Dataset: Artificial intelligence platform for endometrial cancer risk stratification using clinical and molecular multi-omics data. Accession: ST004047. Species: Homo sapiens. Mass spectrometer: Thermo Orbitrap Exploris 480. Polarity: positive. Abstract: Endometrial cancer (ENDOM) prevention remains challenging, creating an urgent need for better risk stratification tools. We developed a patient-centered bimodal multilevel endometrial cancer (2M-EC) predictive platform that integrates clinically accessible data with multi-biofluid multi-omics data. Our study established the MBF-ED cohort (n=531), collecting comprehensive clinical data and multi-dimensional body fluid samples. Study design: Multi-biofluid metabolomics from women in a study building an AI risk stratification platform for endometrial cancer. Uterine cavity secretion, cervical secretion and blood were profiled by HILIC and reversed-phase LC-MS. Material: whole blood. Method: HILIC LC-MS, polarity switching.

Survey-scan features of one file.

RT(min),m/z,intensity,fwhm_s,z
9.28,160.060,1.7e6,3,-
9.28,187.071,1.5e6,3,-
9.28,257.075,1.2e6,3,-
9.28,337.062,1.2e6,3,-
9.28,97.076,1.2e6,58,-
9.28,130.050,1.1e6,3,-
9.28,132.077,9.2e5,3,-
9.28,132.065,8.3e5,3,-
9.28,217.082,8.0e5,3,-
9.28,84.045,7.9e5,133,-
9.28,147.076,7.1e5,3,-
9.28,204.123,6.4e5,3,-
9.33,86.097,4.7e5,51,-
9.34,119.082,1.8e6,66,-
9.34,70.065,1.1e6,21,-
9.34,260.197,8.2e5,8,1
9.37,98.097,5.9e5,11,-
9.41,144.102,5.8e5,14,-
9.42,72.081,1.3e6,8,-
9.45,83.061,1.7e6,9,-
9.48,162.113,2.8e6,3,-
9.48,104.107,1.6e6,3,-
9.48,204.123,1.2e6,3,-
9.48,331.044,1.1e6,3,-
9.48,132.077,9.0e5,3,-
9.48,187.071,7.4e5,3,-
9.51,298.188,8.6e5,12,-
9.54,72.081,1.3e6,5,-
9.55,496.340,1.3e6,3,1
9.56,156.077,6.1e6,8,1
9.56,129.066,3.4e6,9,1
9.56,246.182,2.1e6,13,1
9.56,178.059,5.2e5,7,-
9.64,244.014,8.8e5,51,-
9.64,288.004,8.7e5,53,-
9.68,357.250,1.7e6,13,1
9.74,72.081,1.4e6,30,-
9.74,104.071,6.5e5,80,-
9.76,70.065,7.9e5,23,-
9.77,310.201,5.0e5,59,-
9.80,496.340,6.7e5,3,-
9.84,83.061,2.2e6,32,1
9.85,162.113,4.4e6,3,-
9.85,132.077,1.5e6,3,-
9.85,114.066,1.2e6,43,-
9.85,125.071,8.1e5,97,-
9.85,204.123,6.9e5,3,-
9.85,187.071,6.0e5,3,-
9.86,195.123,6.1e5,86,-
9.87,288.254,1.6e6,52,1
9.89,310.235,1.0e6,32,1
9.93,208.170,3.6e6,50,1
9.93,237.196,6.5e5,50,1
9.94,169.134,3.1e6,52,1
9.94,616.177,1.0e6,17,-
9.98,496.340,4.9e5,3,-
9.99,252.171,6.1e5,62,-
10.02,120.081,4.5e5,31,1
10.03,74.097,1.6e6,7,-
10.10,74.097,1.8e6,4,-
10.30,74.097,2.5e6,12,-
10.37,74.096,3.1e6,4,-
10.48,74.096,3.9e6,6,-
10.52,347.017,8.9e5,41,1
10.53,758.569,8.6e5,2,1
10.53,782.569,7.1e5,2,1
10.79,128.954,1.1e6,19,-
10.79,160.901,8.7e5,27,-
10.80,144.927,1.1e6,20,-
10.80,389.973,7.6e5,19,-
10.80,367.991,7.1e5,22,-
10.80,324.002,6.8e5,22,1
10.80,130.159,6.0e5,85,1
10.80,405.947,4.6e5,22,1
10.85,83.061,5.4e5,7,-
10.86,102.128,2.6e6,7,-
10.87,346.009,2.3e6,24,-
10.87,302.020,1.0e6,24,-
10.88,84.081,1.3e6,45,1
10.98,83.061,5.1e5,8,-
11.07,102.128,3.2e6,9,-
11.13,83.061,5.1e5,7,-
11.17,114.066,6.5e5,18,-
11.21,102.128,3.4e6,7,-
11.31,114.066,6.0e5,24,-
11.34,83.060,5.0e5,3,-
11.38,102.128,3.7e6,9,-
11.51,102.128,4.0e6,13,-
11.52,83.060,4.5e5,5,-
11.61,83.061,4.9e5,4,-
11.64,99.055,4.8e5,18,-
11.66,114.066,5.5e5,5,-
11.68,83.060,5.2e5,5,-
11.73,102.128,4.3e6,5,-
11.73,114.066,5.3e5,6,-
11.79,83.061,4.8e5,8,-
11.87,114.066,5.0e5,5,-
11.91,99.055,5.0e5,4,-
11.99,102.128,4.9e6,7,-
